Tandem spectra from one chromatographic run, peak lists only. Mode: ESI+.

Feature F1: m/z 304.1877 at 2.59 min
m/z | norm. int.
:--- | :---
125.064 | 100
85.033 | 66
100.080 | 37
143.074 | 36
144.106 | 29
227.094 | 23
137.111 | 20
86.101 | 18
115.079 | 17
264.210 | 14
97.070 | 14
130.088 | 12
245.103 | 11
146.085 | 11
221.170 | 11
110.077 | 10
84.085 | 9
129.105 | 8
145.105 | 8
116.074 | 8
202.099 | 8
150.065 | 7

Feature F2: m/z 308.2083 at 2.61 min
m/z | norm. int.
:--- | :---
137.111 | 100
264.210 | 58
266.190 | 37
221.169 | 34
262.194 | 15
220.185 | 9
205.174 | 7
265.213 | 7
84.085 | 7
138.114 | 7
222.199 | 7
222.170 | 6
110.076 | 5
86.101 | 4
267.193 | 4
128.110 | 4
150.120 | 4
130.090 | 4
246.200 | 3
150.063 | 3
290.190 | 3
163.127 | 3

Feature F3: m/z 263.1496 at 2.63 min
m/z | norm. int.
:--- | :---
170.064 | 100
70.070 | 49
142.070 | 28
188.074 | 22
120.085 | 16
171.067 | 13
86.101 | 11
84.086 | 11
136.079 | 10
137.063 | 9
110.077 | 9
144.085 | 8
130.070 | 6
146.065 | 6
115.059 | 6
129.107 | 5
84.048 | 5
130.092 | 5
143.075 | 4
91.058 | 4
103.059 | 4
118.069 | 4

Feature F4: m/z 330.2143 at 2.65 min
m/z | norm. int.
:--- | :---
282.183 | 100
110.075 | 67
86.101 | 65
217.123 | 60
328.192 | 39
70.070 | 27
130.092 | 23
84.085 | 23
95.065 | 21
134.064 | 21
132.107 | 21
131.086 | 21
152.075 | 19
136.079 | 19
72.086 | 18
195.079 | 18
283.182 | 17
156.079 | 15
173.094 | 14
187.113 | 14
179.085 | 14
129.106 | 14

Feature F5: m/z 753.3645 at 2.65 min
m/z | norm. int.
:--- | :---
299.127 | 100
317.137 | 81
535.262 | 52
240.090 | 49
219.138 | 47
181.053 | 42
196.101 | 36
281.116 | 24
536.266 | 16
300.131 | 16
318.140 | 12
135.048 | 9
241.093 | 7
173.132 | 7
222.079 | 7
220.140 | 6
180.071 | 6
517.251 | 6
182.054 | 6
183.067 | 6
197.104 | 5
239.104 | 5

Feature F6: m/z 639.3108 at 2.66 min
m/z | norm. int.
:--- | :---
375.215 | 100
440.256 | 33
487.207 | 31
376.217 | 23
204.101 | 19
272.162 | 18
254.153 | 17
357.202 | 17
343.200 | 12
133.065 | 12
299.128 | 11
86.102 | 11
294.222 | 11
181.053 | 11
475.251 | 10
240.090 | 9
187.076 | 8
316.179 | 8
196.100 | 8
441.261 | 8
317.140 | 7
488.211 | 7

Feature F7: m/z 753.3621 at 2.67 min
m/z | norm. int.
:--- | :---
299.126 | 100
317.137 | 78
240.090 | 50
535.263 | 48
219.137 | 46
181.054 | 41
196.100 | 33
281.117 | 26
300.130 | 19
536.266 | 16
318.141 | 13
173.132 | 10
222.079 | 8
517.251 | 8
135.048 | 7
241.094 | 6
132.106 | 6
182.053 | 6
239.106 | 6
220.141 | 5
204.091 | 5
154.092 | 4

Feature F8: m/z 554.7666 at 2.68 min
m/z | norm. int.
:--- | :---
375.214 | 100
189.090 | 51
357.205 | 26
161.095 | 24
205.123 | 22
135.048 | 22
376.218 | 22
487.204 | 20
240.090 | 19
181.053 | 19
299.128 | 17
306.170 | 17
196.100 | 17
116.075 | 16
213.125 | 13
138.060 | 13
139.086 | 12
156.081 | 11
244.133 | 11
298.169 | 11
162.057 | 11
344.180 | 10

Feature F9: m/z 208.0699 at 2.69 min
m/z | norm. int.
:--- | :---
162.059 | 100
144.049 | 24
134.064 | 16
116.054 | 12
148.043 | 8
163.062 | 7

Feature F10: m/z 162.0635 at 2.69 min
m/z | norm. int.
:--- | :---
116.054 | 100
144.049 | 70
89.044 | 40
134.064 | 35
107.053 | 17
117.060 | 10
145.052 | 8
106.070 | 8
133.056 | 5
105.050 | 4
135.069 | 3
79.060 | 3
90.047 | 3
91.060 | 3
95.055 | 2

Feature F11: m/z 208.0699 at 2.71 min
m/z | norm. int.
:--- | :---
162.059 | 100
144.049 | 26
134.064 | 17
116.054 | 13
148.043 | 9
163.062 | 7
92.054 | 3

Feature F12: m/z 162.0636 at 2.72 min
m/z | norm. int.
:--- | :---
116.054 | 100
144.049 | 63
89.044 | 40
134.064 | 37
107.054 | 11
133.056 | 10
117.058 | 9
145.052 | 6
105.049 | 6
106.070 | 5
79.059 | 4
91.059 | 3
90.044 | 3
135.068 | 3

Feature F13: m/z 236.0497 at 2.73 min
m/z | norm. int.
:--- | :---
162.060 | 100
134.064 | 17
144.049 | 15
208.064 | 11
116.052 | 9
220.030 | 8
210.048 | 8
163.061 | 7
120.085 | 7
192.035 | 6
228.056 | 5
190.055 | 5
161.053 | 5
208.010 | 5
133.056 | 5
202.018 | 4
147.118 | 4
86.101 | 3
178.053 | 3
224.001 | 3
110.076 | 3
146.063 | 3

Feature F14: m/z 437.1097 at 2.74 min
m/z | norm. int.
:--- | :---
230.045 | 100
162.059 | 30
282.031 | 17
231.049 | 13
264.021 | 6
208.064 | 6
190.053 | 4
229.158 | 4
163.062 | 3
116.074 | 3
283.034 | 3
300.041 | 3
246.010 | 3
158.100 | 2
256.054 | 2

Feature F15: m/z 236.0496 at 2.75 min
m/z | norm. int.
:--- | :---
162.059 | 100
134.065 | 15
116.053 | 13
144.049 | 12
161.051 | 10
190.053 | 10
133.055 | 8
208.065 | 7
202.020 | 7
208.010 | 7
106.070 | 7
210.046 | 7
163.063 | 6
217.992 | 5
120.084 | 5
226.020 | 5
148.045 | 5
192.035 | 4
233.987 | 4
175.030 | 4
86.101 | 4
107.054 | 4

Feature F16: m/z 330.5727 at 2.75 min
m/z | norm. int.
:--- | :---
162.059 | 100
282.032 | 38
264.021 | 19
256.052 | 16
238.042 | 13
268.194 | 11
163.062 | 11
84.086 | 10
130.091 | 9
220.032 | 9
202.022 | 8
210.047 | 7
254.037 | 6
246.011 | 6
228.058 | 5
300.044 | 5
208.064 | 5
190.054 | 4
144.048 | 4
229.158 | 4
192.036 | 4
283.035 | 4

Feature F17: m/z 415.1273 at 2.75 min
m/z | norm. int.
:--- | :---
162.059 | 100
208.064 | 42
190.053 | 23
163.062 | 10
209.067 | 5
191.057 | 3

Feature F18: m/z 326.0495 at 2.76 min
m/z | norm. int.
:--- | :---
279.999 | 100
233.039 | 98
261.034 | 84
246.048 | 70
162.059 | 54
308.029 | 53
295.023 | 51
264.003 | 35
279.028 | 33
260.026 | 31
265.010 | 27
232.031 | 22
280.999 | 20
234.043 | 19
262.040 | 17
252.002 | 16
280.032 | 15
110.076 | 14
281.995 | 13
247.052 | 12
120.084 | 11
282.186 | 11

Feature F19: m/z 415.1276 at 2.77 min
m/z | norm. int.
:--- | :---
162.059 | 100
208.064 | 41
190.054 | 22
163.062 | 11
209.067 | 5
191.057 | 3

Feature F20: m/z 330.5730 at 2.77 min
m/z | norm. int.
:--- | :---
162.059 | 100
282.032 | 37
264.022 | 19
238.043 | 15
256.053 | 13
163.062 | 9
210.048 | 8
220.031 | 8
254.037 | 8
202.021 | 7
229.158 | 7
246.011 | 6
190.053 | 6
228.058 | 5
300.043 | 5
268.194 | 5
84.085 | 5
208.065 | 4
144.049 | 4
134.064 | 4
281.997 | 4
283.037 | 3

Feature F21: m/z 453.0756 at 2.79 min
m/z | norm. int.
:--- | :---
245.189 | 100
282.031 | 76
162.059 | 48
86.101 | 44
264.022 | 24
110.076 | 22
300.045 | 18
246.015 | 16
208.064 | 14
163.061 | 13
256.051 | 12
246.193 | 10
225.104 | 9
238.040 | 9
129.106 | 9
130.091 | 8
136.081 | 8
283.037 | 8
202.021 | 7
209.143 | 7
132.107 | 7
130.055 | 6

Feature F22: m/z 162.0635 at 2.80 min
m/z | norm. int.
:--- | :---
116.054 | 100
144.049 | 58
89.043 | 44
134.064 | 37
107.053 | 14
117.058 | 12
133.056 | 8
106.069 | 7
145.052 | 6
105.049 | 5
91.059 | 4
79.060 | 3
90.045 | 3
135.068 | 3
95.053 | 2

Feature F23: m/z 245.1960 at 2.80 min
m/z | norm. int.
:--- | :---
162.058 | 100
86.101 | 38
238.041 | 17
228.057 | 16
210.046 | 15
144.048 | 11
85.033 | 9
123.120 | 9
220.030 | 9
236.025 | 8
192.035 | 8
134.065 | 8
116.054 | 8
202.021 | 6
84.087 | 5
218.016 | 5
120.085 | 4
124.126 | 4
230.081 | 3
200.004 | 3
174.025 | 3
130.091 | 3

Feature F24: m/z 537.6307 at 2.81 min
m/z | norm. int.
:--- | :---
162.059 | 100
453.063 | 61
208.064 | 52
282.032 | 50
190.054 | 34
471.074 | 19
264.021 | 19
454.066 | 15
163.062 | 14
300.043 | 11
440.256 | 7
294.222 | 7
283.034 | 7
246.008 | 7
330.206 | 6
209.065 | 6
236.042 | 6
472.074 | 5
328.039 | 5
455.069 | 4
328.192 | 4
187.149 | 4

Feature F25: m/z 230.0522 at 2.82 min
m/z | norm. int.
:--- | :---
158.100 | 100
143.077 | 47
168.084 | 33
130.069 | 26
154.067 | 17
159.103 | 17
156.085 | 14
144.084 | 12
162.060 | 11
169.091 | 9
146.063 | 8
84.086 | 7
86.100 | 7
188.076 | 7
157.090 | 7
172.079 | 5
167.076 | 4
91.057 | 4
131.079 | 4
170.092 | 4
210.044 | 4
79.059 | 4

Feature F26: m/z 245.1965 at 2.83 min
m/z | norm. int.
:--- | :---
86.101 | 100
162.059 | 57
85.034 | 20
123.122 | 20
120.086 | 16
220.031 | 14
238.042 | 14
144.050 | 11
132.107 | 10
230.084 | 9
236.026 | 9
228.055 | 8
210.047 | 8
188.037 | 8
84.086 | 6
202.022 | 5
192.035 | 5
87.105 | 5
116.055 | 5
226.040 | 5
209.102 | 5
69.074 | 5

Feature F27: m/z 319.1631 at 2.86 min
m/z | norm. int.
:--- | :---
277.133 | 100
302.128 | 32
259.121 | 32
231.079 | 26
151.128 | 21
284.117 | 20
278.137 | 16
278.228 | 14
233.144 | 9
280.205 | 7
235.186 | 7
110.075 | 7
303.129 | 7
276.207 | 6
150.060 | 6
211.091 | 6
86.102 | 6
187.090 | 5
134.064 | 5
120.082 | 4
84.086 | 4
260.115 | 4

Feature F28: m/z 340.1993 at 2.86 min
m/z | norm. int.
:--- | :---
147.059 | 100
110.075 | 32
121.080 | 29
162.059 | 21
322.180 | 21
136.081 | 13
86.101 | 12
148.062 | 10
119.063 | 9
147.096 | 9
163.091 | 7
181.102 | 7
146.064 | 6
295.101 | 6
132.106 | 5
84.086 | 4
130.091 | 4
235.129 | 4
156.077 | 4
324.129 | 4
122.079 | 4
116.075 | 4

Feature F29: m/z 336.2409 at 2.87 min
m/z | norm. int.
:--- | :---
234.127 | 100
146.064 | 47
162.059 | 47
147.059 | 43
100.080 | 34
136.081 | 33
110.075 | 32
206.122 | 23
107.053 | 23
334.218 | 22
129.107 | 16
116.074 | 15
235.128 | 14
120.086 | 12
84.085 | 12
188.077 | 12
147.117 | 12
128.074 | 11
137.066 | 11
132.106 | 10
84.048 | 10
275.106 | 10

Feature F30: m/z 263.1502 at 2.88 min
m/z | norm. int.
:--- | :---
120.085 | 100
116.075 | 22
145.033 | 16
177.059 | 15
103.058 | 11
72.087 | 7
121.087 | 7
123.120 | 7
70.071 | 5
149.064 | 4
117.038 | 4
93.075 | 3
221.059 | 3
166.091 | 2
247.074 | 2
81.075 | 2
162.060 | 2
175.091 | 2
104.058 | 2

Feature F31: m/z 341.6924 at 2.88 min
m/z | norm. int.
:--- | :---
162.059 | 100
110.076 | 64
147.058 | 40
86.102 | 19
163.064 | 15
295.098 | 15
156.080 | 15
100.080 | 11
136.081 | 11
200.142 | 11
155.121 | 10
121.078 | 10
176.063 | 10
183.116 | 10
120.084 | 10
229.158 | 9
84.086 | 9
201.128 | 9
147.117 | 9
185.097 | 8
70.070 | 8
340.187 | 8

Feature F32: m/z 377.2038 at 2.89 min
m/z | norm. int.
:--- | :---
218.106 | 100
216.092 | 62
130.055 | 48
279.139 | 41
286.098 | 28
117.059 | 28
110.075 | 26
86.100 | 24
136.081 | 23
246.102 | 23
240.092 | 19
200.096 | 18
70.071 | 17
120.085 | 16
99.049 | 15
234.126 | 15
154.090 | 14
280.138 | 13
74.067 | 13
182.085 | 12
217.097 | 12
130.091 | 11

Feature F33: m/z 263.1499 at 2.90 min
m/z | norm. int.
:--- | :---
120.085 | 100
116.075 | 25
103.059 | 12
121.088 | 6
70.071 | 6
72.086 | 4
145.032 | 3
177.063 | 3
221.058 | 2

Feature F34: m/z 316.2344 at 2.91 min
m/z | norm. int.
:--- | :---
277.132 | 100
259.122 | 38
231.080 | 37
302.127 | 36
284.118 | 16
110.075 | 11
171.153 | 10
72.086 | 9
86.101 | 9
132.048 | 8
150.060 | 8
233.143 | 8
173.132 | 8
278.135 | 6
187.091 | 5
134.064 | 5
230.096 | 5
116.074 | 5
159.116 | 5
159.094 | 5
151.066 | 4
170.063 | 4

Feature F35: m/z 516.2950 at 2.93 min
m/z | norm. int.
:--- | :---
187.148 | 100
86.102 | 36
175.123 | 21
217.122 | 21
143.123 | 19
215.142 | 17
474.305 | 17
187.112 | 14
375.233 | 14
344.122 | 13
156.080 | 13
263.142 | 13
120.085 | 12
201.127 | 12
116.075 | 12
129.105 | 12
173.133 | 11
101.076 | 11
188.153 | 10
110.073 | 10
212.107 | 10
142.126 | 9

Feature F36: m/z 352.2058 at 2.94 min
m/z | norm. int.
:--- | :---
86.102 | 100
136.079 | 48
143.122 | 46
129.107 | 40
182.084 | 34
201.126 | 31
248.145 | 31
84.086 | 29
165.060 | 28
110.077 | 22
187.148 | 21
173.131 | 21
156.107 | 19
130.091 | 18
157.101 | 17
146.065 | 16
156.079 | 14
215.142 | 14
147.120 | 13
120.085 | 13
176.076 | 13
123.047 | 12

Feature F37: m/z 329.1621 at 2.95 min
m/z | norm. int.
:--- | :---
120.085 | 100
132.048 | 46
173.132 | 25
136.080 | 20
244.111 | 17
110.075 | 14
86.102 | 14
105.062 | 13
116.076 | 10
121.088 | 10
103.059 | 9
165.058 | 8
70.071 | 6
72.087 | 6
187.149 | 6
156.081 | 6
128.111 | 5
130.070 | 5
123.049 | 5
133.055 | 5
216.115 | 4
130.092 | 4

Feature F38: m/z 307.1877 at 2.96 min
m/z | norm. int.
:--- | :---
70.070 | 100
110.076 | 82
112.091 | 73
203.036 | 63
221.048 | 62
170.101 | 57
146.032 | 46
84.087 | 40
137.065 | 39
86.101 | 31
156.082 | 30
146.064 | 26
176.085 | 21
175.124 | 20
100.027 | 19
162.059 | 19
264.211 | 19
221.108 | 18
120.085 | 18
128.073 | 18
292.169 | 18
147.049 | 17

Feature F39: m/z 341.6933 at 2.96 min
m/z | norm. int.
:--- | :---
166.053 | 100
297.147 | 96
110.076 | 89
162.058 | 79
108.049 | 78
126.058 | 61
86.102 | 52
138.059 | 47
122.065 | 38
251.143 | 22
148.044 | 22
306.123 | 18
136.081 | 16
221.106 | 15
298.153 | 14
130.091 | 14
170.121 | 14
141.105 | 14
324.131 | 13
156.080 | 13
120.085 | 12
72.087 | 12

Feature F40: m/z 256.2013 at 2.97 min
m/z | norm. int.
:--- | :---
238.184 | 100
220.173 | 60
239.187 | 11
221.177 | 9
96.085 | 9
110.076 | 6
108.086 | 5
120.088 | 5
94.071 | 5
84.086 | 4
109.091 | 4
218.157 | 3
93.077 | 3
107.090 | 3
122.101 | 3
124.114 | 3
137.063 | 3
105.074 | 3
110.100 | 3
212.167 | 3
86.101 | 3
236.168 | 3

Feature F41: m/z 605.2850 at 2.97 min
m/z | norm. int.
:--- | :---
375.215 | 100
487.208 | 30
357.205 | 21
376.217 | 20
240.137 | 19
317.135 | 18
181.053 | 18
249.129 | 15
240.089 | 14
86.101 | 12
299.128 | 11
298.167 | 11
139.089 | 10
316.183 | 10
375.150 | 9
159.117 | 9
187.111 | 9
136.080 | 9
159.082 | 9
196.100 | 9
201.126 | 8
263.142 | 8

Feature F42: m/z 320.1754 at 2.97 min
m/z | norm. int.
:--- | :---
159.117 | 100
86.101 | 37
277.132 | 37
114.097 | 23
110.076 | 22
72.086 | 19
173.132 | 18
136.080 | 17
150.062 | 14
130.090 | 14
259.124 | 13
143.121 | 13
120.084 | 12
156.080 | 11
231.080 | 11
151.127 | 11
189.058 | 10
129.107 | 8
160.119 | 8
147.117 | 8
170.065 | 7
146.066 | 7

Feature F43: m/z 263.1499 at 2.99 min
m/z | norm. int.
:--- | :---
120.085 | 100
116.075 | 27
103.059 | 13
121.088 | 7
70.071 | 5
175.090 | 4
130.070 | 3
157.080 | 3
158.063 | 3

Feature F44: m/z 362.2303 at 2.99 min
m/z | norm. int.
:--- | :---
165.094 | 100
239.131 | 92
137.100 | 79
95.090 | 70
85.033 | 59
139.079 | 39
109.106 | 32
183.106 | 32
155.111 | 31
144.106 | 26
187.149 | 25
201.122 | 21
86.101 | 21
330.122 | 15
229.110 | 15
84.086 | 12
147.085 | 11
166.097 | 11
138.100 | 11
127.080 | 10
156.105 | 10
120.084 | 10

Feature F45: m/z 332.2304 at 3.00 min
m/z | norm. int.
:--- | :---
173.132 | 100
132.049 | 77
330.122 | 31
244.112 | 28
128.111 | 19
86.102 | 14
105.062 | 13
101.075 | 12
129.106 | 9
133.053 | 8
174.134 | 7
216.116 | 6
201.126 | 6
84.086 | 5
146.064 | 5
188.074 | 4
187.147 | 4
72.086 | 4
313.095 | 4
74.066 | 4
110.075 | 4
245.116 | 4

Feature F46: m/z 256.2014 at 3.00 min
m/z | norm. int.
:--- | :---
238.184 | 100
220.173 | 56
239.186 | 12
221.177 | 6
124.117 | 6
108.085 | 5
96.086 | 5
122.100 | 4
94.069 | 4
192.177 | 4
110.076 | 3
110.100 | 3
105.074 | 3
123.049 | 2
218.158 | 2
137.064 | 2

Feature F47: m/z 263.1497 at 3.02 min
m/z | norm. int.
:--- | :---
120.085 | 100
116.075 | 25
103.059 | 10
121.088 | 8
70.071 | 5
130.069 | 3
157.080 | 3
175.090 | 3
158.064 | 3

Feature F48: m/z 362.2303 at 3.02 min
m/z | norm. int.
:--- | :---
165.095 | 100
239.132 | 82
137.100 | 77
95.090 | 69
85.033 | 67
139.079 | 39
109.106 | 31
155.111 | 28
144.106 | 23
183.107 | 21
201.116 | 15
187.148 | 14
86.101 | 13
240.134 | 12
166.097 | 11
229.110 | 11
288.184 | 11
147.083 | 10
127.080 | 10
267.126 | 8
348.132 | 8
138.103 | 7

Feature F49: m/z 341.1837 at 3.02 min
m/z | norm. int.
:--- | :---
162.059 | 100
108.049 | 82
297.147 | 79
166.054 | 72
126.059 | 52
138.059 | 45
122.064 | 25
86.101 | 24
251.144 | 22
298.150 | 12
163.063 | 11
148.042 | 10
110.075 | 10
170.123 | 9
84.085 | 7
120.085 | 7
190.054 | 7
109.054 | 7
130.089 | 6
124.042 | 6
102.060 | 6
137.064 | 5

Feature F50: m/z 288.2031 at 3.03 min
m/z | norm. int.
:--- | :---
129.106 | 100
170.099 | 40
72.086 | 37
86.101 | 32
143.122 | 13
130.126 | 13
132.105 | 12
216.107 | 11
168.085 | 10
180.084 | 9
84.087 | 8
110.074 | 8
156.084 | 8
70.072 | 7
189.127 | 7
215.102 | 6
210.094 | 6
159.095 | 6
112.116 | 6
217.108 | 5
130.104 | 5
73.091 | 5

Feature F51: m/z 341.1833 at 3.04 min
m/z | norm. int.
:--- | :---
162.059 | 100
166.054 | 35
108.048 | 31
126.059 | 24
297.147 | 22
138.060 | 14
163.063 | 11
322.143 | 11
86.101 | 11
122.064 | 9
251.142 | 7
110.076 | 7
120.084 | 6
148.044 | 6
188.084 | 5
170.121 | 5
204.068 | 5
208.064 | 5
190.053 | 5
298.150 | 4
130.090 | 4
84.086 | 4

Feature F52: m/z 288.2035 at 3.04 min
m/z | norm. int.
:--- | :---
129.107 | 100
170.100 | 89
86.101 | 62
72.086 | 55
143.122 | 50
132.106 | 39
216.107 | 35
168.084 | 26
180.085 | 22
156.083 | 21
130.126 | 20
171.104 | 19
110.076 | 19
182.099 | 18
159.095 | 15
198.097 | 15
215.106 | 15
84.086 | 13
226.088 | 13
116.075 | 12
70.070 | 12
210.094 | 12

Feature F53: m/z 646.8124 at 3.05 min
m/z | norm. int.
:--- | :---
375.215 | 100
487.208 | 36
490.251 | 28
359.157 | 23
260.091 | 22
376.217 | 17
187.112 | 17
247.133 | 14
240.090 | 14
317.136 | 13
357.203 | 13
391.187 | 13
181.053 | 12
298.168 | 12
132.105 | 12
299.128 | 12
213.127 | 11
342.167 | 10
267.128 | 10
289.142 | 10
469.198 | 9
374.190 | 9

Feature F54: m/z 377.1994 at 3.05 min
m/z | norm. int.
:--- | :---
301.121 | 100
343.132 | 85
263.143 | 58
227.122 | 41
120.085 | 35
218.105 | 26
86.101 | 22
125.076 | 20
302.129 | 17
255.116 | 16
110.075 | 16
70.070 | 15
130.092 | 14
146.065 | 14
204.068 | 14
166.090 | 13
195.079 | 13
136.078 | 12
150.061 | 12
84.087 | 11
129.107 | 11
188.074 | 11

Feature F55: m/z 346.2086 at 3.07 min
m/z | norm. int.
:--- | :---
201.127 | 100
187.112 | 89
86.101 | 49
141.107 | 38
155.121 | 36
142.090 | 30
132.106 | 26
72.086 | 24
156.106 | 23
247.131 | 20
212.095 | 19
169.101 | 19
166.091 | 16
127.090 | 15
130.091 | 15
128.075 | 14
328.166 | 14
84.084 | 14
229.121 | 13
267.212 | 12
110.076 | 12
130.067 | 12

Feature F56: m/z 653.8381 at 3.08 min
m/z | norm. int.
:--- | :---
375.215 | 100
487.209 | 41
270.148 | 31
376.218 | 19
187.111 | 18
213.127 | 17
159.117 | 15
369.216 | 15
357.204 | 14
504.303 | 13
288.157 | 13
387.227 | 12
201.127 | 10
298.167 | 10
181.053 | 10
252.137 | 9
488.205 | 9
316.177 | 8
183.118 | 8
299.128 | 8
359.231 | 7
271.151 | 7

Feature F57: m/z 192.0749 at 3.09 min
m/z | norm. int.
:--- | :---
146.064 | 100
128.053 | 52
132.048 | 14
147.067 | 7
118.069 | 7
129.054 | 5
91.059 | 2

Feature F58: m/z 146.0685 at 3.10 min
m/z | norm. int.
:--- | :---
128.053 | 100
129.050 | 35
91.059 | 17
117.062 | 10
105.049 | 9
118.068 | 8
95.054 | 6
130.050 | 6
101.043 | 5
119.052 | 3
103.059 | 3
75.028 | 3
77.043 | 2

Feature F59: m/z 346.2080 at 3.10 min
m/z | norm. int.
:--- | :---
201.127 | 100
155.121 | 62
204.177 | 52
188.096 | 45
187.111 | 43
142.090 | 42
72.087 | 39
128.076 | 38
328.170 | 37
241.137 | 31
86.102 | 30
84.086 | 29
247.132 | 27
267.211 | 27
132.107 | 25
130.091 | 25
130.069 | 25
96.085 | 23
146.064 | 22
169.103 | 22
141.106 | 21
212.097 | 21

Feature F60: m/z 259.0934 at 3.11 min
m/z | norm. int.
:--- | :---
188.086 | 100
120.084 | 94
232.075 | 91
214.065 | 78
170.074 | 24
116.075 | 20
215.064 | 17
216.079 | 12
158.075 | 11
146.065 | 11
103.057 | 10
110.076 | 9
189.088 | 9
70.070 | 9
84.085 | 8
233.076 | 8
133.078 | 7
234.130 | 7
215.095 | 6
86.102 | 6
131.065 | 5
234.081 | 5

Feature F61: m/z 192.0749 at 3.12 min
m/z | norm. int.
:--- | :---
146.064 | 100
128.054 | 50
132.049 | 19
147.067 | 7
118.069 | 6
129.054 | 5
104.054 | 2
91.059 | 2

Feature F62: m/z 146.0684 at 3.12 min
m/z | norm. int.
:--- | :---
128.053 | 100
129.050 | 31
91.059 | 17
117.062 | 11
105.049 | 8
118.069 | 5
130.046 | 4
101.043 | 4
119.054 | 3
95.054 | 2
103.060 | 2
77.044 | 2

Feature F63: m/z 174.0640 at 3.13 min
m/z | norm. int.
:--- | :---
128.053 | 100
146.064 | 77
132.048 | 36
129.052 | 15
104.053 | 11
91.059 | 9
118.069 | 9
147.066 | 8
117.062 | 5
133.052 | 3
105.050 | 2

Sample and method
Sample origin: Mus musculus
Instrument: impact
Preparation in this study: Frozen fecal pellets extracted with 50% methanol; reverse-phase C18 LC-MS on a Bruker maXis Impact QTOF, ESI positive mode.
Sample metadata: extract: 50% methanol; treatment: uninfected control; material: feces; health: healthy; method: LC-MS C18 positive ESI, maXis Impact; latitude and longitude as deposited: 32.84 N, 117.26 W; infection phase: pre; time: day 0 post-infection
